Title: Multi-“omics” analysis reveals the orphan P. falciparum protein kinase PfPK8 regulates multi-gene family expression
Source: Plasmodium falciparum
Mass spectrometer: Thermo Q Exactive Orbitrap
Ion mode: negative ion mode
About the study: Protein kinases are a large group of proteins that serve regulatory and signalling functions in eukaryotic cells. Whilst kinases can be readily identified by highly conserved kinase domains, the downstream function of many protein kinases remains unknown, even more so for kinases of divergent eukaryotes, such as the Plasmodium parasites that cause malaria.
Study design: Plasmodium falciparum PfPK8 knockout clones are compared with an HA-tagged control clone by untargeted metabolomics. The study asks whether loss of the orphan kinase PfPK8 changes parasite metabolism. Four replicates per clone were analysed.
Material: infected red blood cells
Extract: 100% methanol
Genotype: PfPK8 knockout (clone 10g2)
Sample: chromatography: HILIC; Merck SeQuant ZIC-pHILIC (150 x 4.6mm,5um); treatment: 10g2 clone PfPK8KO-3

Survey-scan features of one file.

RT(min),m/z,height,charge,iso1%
7.77,371.060,9.6e5,1,23
7.77,327.230,7.9e5,1,12
7.77,497.334,7.8e5,1,20
7.77,157.087,7.8e5,-,-
7.77,611.403,7.6e5,1,26
7.77,200.129,7.1e5,-,-
7.77,478.294,6.7e5,1,26
7.77,440.311,6.4e5,1,28
7.77,753.513,6.3e5,1,55
7.77,127.076,6.2e5,-,-
7.77,171.066,6.0e5,-,-
7.77,391.285,5.4e5,-,-
7.77,352.065,5.3e5,-,-
7.77,313.119,5.3e5,-,-
7.77,185.082,5.3e5,-,-
7.79,451.329,3.3e7,1,28
7.79,677.497,1.9e7,1,42
7.79,513.329,1.5e7,1,40
7.79,225.161,1.5e7,1,12
7.79,739.498,1.5e7,1,44
7.79,528.267,1.0e7,1,28
7.79,474.236,8.8e6,1,28
7.79,101.061,5.4e6,1,7
7.79,487.306,4.3e6,1,35
7.79,138.056,3.3e6,1,8
7.79,129.056,3.2e6,1,5
7.79,117.056,2.3e6,-,-
7.79,121.029,2.2e6,1,5
7.79,128.035,2.1e6,-,-
7.79,127.040,2.1e6,1,11
7.79,201.124,1.7e6,-,-
7.79,254.698,1.6e6,3,26
7.79,634.321,1.3e6,1,30
7.79,143.071,1.2e6,-,-
7.79,316.657,1.2e6,2,37
7.79,227.140,1.2e6,1,13
7.79,452.280,1.1e6,1,28
7.79,369.251,1.0e6,1,20
7.79,99.009,9.8e5,-,-
7.79,667.422,9.8e5,2,65
7.79,229.155,9.5e5,1,13
7.79,242.140,9.1e5,-,-
7.79,480.309,8.6e5,1,29
7.79,145.051,8.2e5,-,-
7.79,122.025,8.1e5,-,-
7.79,190.054,7.7e5,-,-
7.79,370.234,7.7e5,1,24
7.79,213.012,7.6e5,2,22
7.79,131.035,7.5e5,-,-
7.79,805.386,7.2e5,1,41
7.79,454.231,7.1e5,1,26
7.79,467.324,6.7e5,-,-
7.79,143.035,6.2e5,-,-
7.79,133.992,6.2e5,-,-
7.79,596.402,6.2e5,-,-
7.79,271.167,6.1e5,-,-
7.79,457.247,5.7e5,2,50
7.79,391.209,5.6e5,-,-
7.79,556.325,5.4e5,1,37
7.79,470.255,5.4e5,2,35
7.79,469.247,5.3e5,-,-
7.79,498.258,5.3e5,-,-
7.80,236.614,3.8e6,2,22
7.80,187.109,1.6e6,1,11
7.80,134.047,1.2e6,-,-
7.80,87.045,9.5e5,-,-
7.80,308.125,8.0e5,-,-
7.80,217.119,7.4e5,-,-
7.80,121.041,6.0e5,-,-
7.80,85.029,6.0e5,-,-
7.83,713.474,1.1e6,1,29
7.88,109.004,1.1e6,1,5
8.00,109.004,1.1e6,-,-
8.50,89.024,1.1e6,-,-
8.60,89.024,2.0e6,-,-
8.66,89.024,3.0e6,-,-
8.91,89.024,7.4e6,-,-
9.00,109.004,9.8e5,-,-
9.02,89.024,1.0e7,-,-
9.05,237.117,8.5e5,-,-
9.05,740.497,5.4e5,1,37
9.10,89.024,1.2e7,1,0
9.18,220.101,6.2e6,1,10
9.18,613.389,1.4e6,1,39
9.19,458.200,7.4e5,1,21
9.21,89.024,1.5e7,1,4
9.21,515.328,7.1e5,-,-
9.40,237.071,1.5e6,-,-
9.57,237.059,1.5e6,-,-
9.58,237.117,3.1e6,1,8
9.60,237.071,1.7e6,-,-
9.63,237.051,6.3e5,-,-
9.66,237.131,8.1e5,-,-
9.77,237.123,1.9e6,1,9
9.82,237.066,3.0e6,-,-
9.82,237.111,2.1e6,-,-
9.84,481.161,6.5e5,-,-
9.84,111.020,5.7e5,-,-
9.99,128.035,6.1e6,-,-
10.01,247.093,5.7e5,-,-
10.02,416.187,6.9e5,1,19
10.07,237.059,1.7e6,-,-
10.09,415.183,3.2e6,-,-
10.09,485.192,6.6e5,-,-
10.09,487.306,5.5e5,1,30
10.10,653.283,1.6e6,1,35
10.15,135.031,4.3e6,1,6
10.21,237.111,1.9e6,-,-
10.23,164.072,4.2e6,1,10
10.37,689.428,2.2e6,-,-
10.38,237.117,5.6e6,1,8
10.38,237.071,3.1e6,-,-
10.38,123.902,5.5e5,-,-
10.40,237.059,2.7e6,1,8
10.44,237.066,5.9e6,-,-
10.44,237.123,3.6e6,-,-
10.49,146.046,1.7e6,-,-
10.49,240.090,1.5e6,-,-
10.52,237.091,3.9e8,1,9
10.52,475.190,3.3e7,1,21
10.52,299.092,8.1e6,1,10
10.52,713.289,2.0e6,1,30
10.52,259.073,6.7e5,-,-
10.54,951.387,8.5e5,1,58
10.55,237.046,1.0e6,-,-
10.57,237.071,4.0e6,-,-
10.58,237.117,5.4e6,1,9
10.62,237.051,8.9e5,-,-
10.62,690.431,8.7e5,-,-
10.71,497.172,7.2e5,1,22
10.75,915.596,9.7e5,1,47
10.81,157.025,6.9e5,-,-
10.82,514.326,1.0e6,1,27
10.84,259.130,9.8e5,1,15
10.85,130.087,1.2e7,1,7
10.85,267.074,8.0e5,1,13
10.87,451.329,1.7e6,-,-
10.87,513.329,7.9e5,-,-
10.87,740.493,6.3e5,-,-
10.87,739.498,6.0e5,-,-
10.92,233.078,6.1e5,1,9
10.95,382.173,4.6e6,1,19
11.09,166.054,1.0e6,-,-
11.24,332.146,2.0e6,-,-
11.34,109.004,6.3e5,-,-
11.41,185.093,3.8e6,1,9
11.47,215.104,2.8e6,1,11
11.54,148.044,8.9e5,1,12
11.59,203.083,3.4e6,1,12
11.64,175.072,6.8e5,1,7
11.85,165.019,1.7e6,-,-
11.85,242.078,5.5e5,-,-
11.90,211.084,1.1e6,1,8
11.92,205.083,7.0e5,1,8
11.93,225.099,9.9e5,1,12
11.93,109.004,6.4e5,-,-
12.08,135.030,1.3e6,-,-
12.11,251.115,6.1e5,1,12
12.21,305.045,1.4e6,1,11
12.25,150.042,1.2e6,-,-
12.26,197.808,7.1e5,-,-
12.26,195.811,5.6e5,-,-
12.33,385.234,8.0e5,1,23
12.33,389.168,5.6e5,1,20
12.34,197.808,6.8e6,-,-
12.34,195.811,5.2e6,-,-
12.34,199.805,3.4e6,-,-
12.34,160.842,7.3e5,-,-
12.36,246.061,1.8e6,-,-
12.36,128.072,7.0e5,1,7
12.42,179.056,3.4e6,1,8
12.42,489.303,1.5e6,-,-
12.42,714.475,1.3e6,-,-
12.42,371.219,9.3e5,-,-
12.44,245.043,5.9e6,1,6
12.44,217.048,1.2e6,1,9
12.44,253.086,6.1e5,-,-
12.44,171.078,5.8e5,1,7
12.46,302.136,8.0e5,-,-
12.47,232.094,1.2e6,-,-
12.49,116.072,4.2e6,1,5
12.52,864.569,6.9e5,1,32
12.55,282.084,6.6e5,1,12
12.57,318.061,9.1e5,1,12
12.57,96.963,5.9e5,-,-
12.60,330.061,2.8e6,1,12
12.61,92.928,6.5e5,-,-
12.64,145.062,7.4e5,-,-
12.66,94.925,5.3e5,-,-
12.67,96.970,2.2e7,1,1
12.67,112.977,6.0e5,-,-
12.71,114.056,1.1e6,1,7
12.72,321.049,9.5e6,1,12
12.75,113.989,6.6e5,-,-
12.77,346.056,1.4e6,-,-
12.77,275.089,9.1e5,1,14
12.77,112.977,8.0e5,-,-
12.77,195.811,6.0e5,-,-
12.82,112.994,6.7e5,-,-
12.83,325.115,8.9e6,1,15
12.83,197.808,8.1e5,-,-
12.85,216.043,8.5e5,-,-
12.85,176.056,7.5e5,-,-
12.85,229.083,6.7e5,-,-
12.86,112.986,2.8e7,-,-
12.86,174.986,1.0e6,-,-
12.88,326.065,8.1e5,1,13
12.89,376.136,3.7e6,1,16
12.89,713.474,3.4e6,-,-
12.89,488.309,1.2e6,-,-
12.89,245.078,1.1e6,1,10
12.91,715.472,1.4e6,1,30
12.93,180.067,4.6e6,1,11
12.93,112.977,5.6e5,-,-
12.94,487.306,4.0e6,-,-
12.94,175.072,1.0e6,-,-
13.12,318.077,6.2e5,1,16
13.13,228.099,2.6e6,1,9
13.17,166.054,6.9e5,-,-
13.18,195.051,6.8e5,1,8
13.25,165.040,5.2e5,1,7
13.31,225.161,6.7e5,1,14
13.33,677.497,5.7e5,-,-
13.38,231.099,2.6e6,1,9
13.40,514.326,6.4e5,-,-
13.53,245.078,6.2e5,-,-
13.55,693.119,3.5e6,1,28
13.55,368.038,9.5e5,1,11
13.56,346.056,3.3e7,1,12
13.56,653.140,1.0e6,1,27
13.56,96.969,5.7e5,-,-
13.61,383.114,2.3e6,1,18
13.62,622.152,5.7e5,1,24
13.67,275.089,2.1e6,1,12
13.77,246.062,5.2e6,1,10
13.77,244.167,1.5e6,1,13
13.78,195.051,1.1e7,1,7
13.78,165.019,1.3e6,1,9
13.85,231.062,1.7e6,1,9
13.86,217.048,6.8e5,-,-
13.88,181.072,1.4e7,1,7
13.88,249.055,1.5e6,1,9
13.89,844.181,7.4e5,1,34
13.92,261.073,1.3e7,1,10
13.99,301.053,1.4e6,-,-
14.02,662.102,3.1e7,1,25
14.02,540.053,6.7e6,1,20
14.02,150.023,1.4e6,-,-
14.03,306.114,1.7e6,-,-
14.03,306.028,7.3e5,-,-
14.05,969.186,3.0e6,1,40
14.06,152.535,5.0e6,2,11
14.06,488.236,9.0e5,1,24
14.10,306.076,1.2e8,1,12
14.10,272.089,2.6e6,1,13
14.10,109.004,6.2e5,-,-
14.11,613.160,5.2e6,1,26
14.13,306.039,1.8e6,1,10
14.13,306.105,1.2e6,-,-
14.16,306.029,8.7e5,-,-
14.19,459.257,6.6e5,1,25
14.22,328.059,6.4e5,-,-
14.23,471.105,3.0e6,1,17
14.23,412.031,1.3e6,1,14
14.23,382.101,7.2e5,1,16
14.23,778.189,6.1e5,1,31
14.31,102.056,6.4e5,-,-
14.33,130.051,1.6e6,1,6
14.33,618.158,7.1e5,1,23
14.33,401.015,5.7e5,1,14
14.36,326.110,7.6e5,1,15
14.38,318.096,1.1e6,1,11
14.38,168.028,5.6e5,-,-
14.39,118.051,2.6e6,-,-
14.41,146.058,2.2e6,-,-
14.41,403.149,9.6e5,1,17
14.42,203.067,1.4e6,1,8
14.42,146.055,1.3e6,-,-
14.42,185.057,7.1e5,1,9
14.44,102.056,1.7e6,1,5
14.45,598.382,8.7e5,-,-
14.45,232.046,7.4e5,1,13
14.47,146.046,1.2e8,1,6
14.47,128.035,6.1e6,1,6
14.48,102.056,1.7e6,-,-
14.48,293.099,1.1e6,1,12
14.50,315.082,2.0e6,1,11
14.50,304.115,2.0e6,1,14
14.50,146.065,6.9e5,-,-
14.50,824.551,5.5e5,1,54
14.52,247.094,8.3e6,1,9
14.52,423.030,8.3e5,1,14
14.55,300.120,7.8e5,-,-
14.56,373.209,6.2e5,1,18
14.58,273.038,6.2e5,1,9
14.63,306.050,1.3e6,1,10
14.66,584.367,6.8e5,1,37
14.66,132.016,5.7e5,1,8
14.67,417.163,8.7e5,1,20
14.67,287.050,7.6e5,1,8
14.69,154.062,7.2e6,1,7
14.69,179.056,7.2e5,1,9
14.71,171.006,7.0e6,1,5
14.71,304.044,2.0e6,1,9
14.72,132.030,6.1e7,1,5
14.72,88.040,9.6e5,1,5
14.72,115.004,6.1e5,1,4
14.75,132.039,5.9e5,-,-
14.77,606.074,3.4e6,1,20
14.78,315.096,1.7e6,1,10
14.80,96.969,8.7e6,-,-
14.80,132.020,1.0e6,-,-
14.80,302.534,7.2e5,2,22
14.80,88.040,7.2e5,-,-
14.83,117.019,7.4e6,1,4
14.85,244.059,2.4e7,1,7
14.85,182.059,1.0e7,1,5
14.85,426.022,3.1e6,1,13
14.85,147.030,8.4e5,1,4
14.85,152.012,7.4e5,1,4
14.85,548.191,7.2e5,1,18
14.85,365.125,6.9e5,1,13
14.86,323.028,1.8e7,1,11
14.86,427.125,1.3e6,1,16
14.86,122.985,1.0e6,-,-
14.88,298.070,2.9e6,1,11
14.88,228.064,1.8e6,1,8
14.88,506.095,8.7e5,1,22
14.88,280.036,7.3e5,1,7
14.89,243.099,3.5e6,1,12
14.94,96.969,8.4e6,-,-
14.95,328.128,2.4e6,1,12
14.97,145.062,2.7e7,1,6
14.97,261.038,1.0e7,1,7
14.97,259.022,6.9e5,1,7
14.97,291.131,6.0e5,1,14
14.99,127.051,8.9e5,1,7
15.00,145.050,5.7e5,1,4
15.02,168.043,1.7e6,1,5
15.08,334.033,1.9e6,1,14
15.08,290.044,1.1e6,1,10
15.10,211.001,1.1e6,1,7
15.11,429.058,4.3e6,1,14
15.13,171.041,2.6e6,1,7
15.14,276.988,5.5e6,1,6
15.14,189.052,1.4e6,1,8
15.16,229.083,2.1e7,1,9
15.18,131.046,8.1e6,1,4
15.18,428.026,6.9e5,1,19
15.18,113.036,5.3e5,1,4
15.19,145.014,2.4e7,1,6
15.19,347.040,6.3e6,1,12
15.19,487.100,2.2e6,1,20
15.21,101.024,3.5e6,1,4
15.24,483.184,3.0e6,1,24
15.25,203.067,1.6e6,1,9
15.32,242.151,1.9e6,1,14
15.32,229.012,1.6e6,1,5
15.35,233.078,6.1e5,-,-
15.37,102.056,5.2e5,-,-
15.40,513.329,5.7e5,-,-
15.41,514.325,1.1e6,1,29
15.41,487.306,7.1e5,1,27
15.43,219.062,9.1e5,1,8
15.45,246.073,6.6e5,1,9
15.48,326.989,8.2e5,1,7
15.48,314.906,5.5e5,-,-
15.50,412.883,7.9e5,-,-
15.53,96.969,5.4e7,-,-
15.55,414.846,1.0e6,-,-
15.55,214.049,1.0e6,-,-
15.56,512.823,1.4e6,1,7
15.58,194.961,7.9e5,-,-
15.58,610.799,7.4e5,1,6
15.60,488.877,4.5e6,-,-
15.60,322.045,2.1e6,1,12
15.60,586.854,2.1e6,-,-
15.60,96.962,2.0e6,-,-
15.60,194.928,1.3e6,-,-
15.60,420.021,7.6e5,-,-
15.60,194.971,7.1e5,-,-
15.60,133.003,6.6e5,-,-
15.60,782.808,5.7e5,-,-
15.60,237.091,5.4e5,-,-
15.61,230.991,1.1e6,1,4
15.63,96.969,8.5e7,1,0
15.63,194.946,6.9e7,1,0
15.63,292.923,3.3e7,1,1
15.63,133.014,3.0e7,1,5
15.63,176.936,2.7e7,1,0
15.63,317.058,4.0e6,1,11
15.63,115.004,1.9e6,1,6
15.63,158.025,1.0e6,2,12
15.64,390.900,9.5e6,1,1
15.64,415.035,1.4e6,1,13
15.64,684.831,9.1e5,-,-
15.64,158.925,7.6e5,-,-
15.66,104.035,1.0e6,-,-
15.66,133.024,6.4e5,-,-
15.73,531.919,1.4e6,-,-
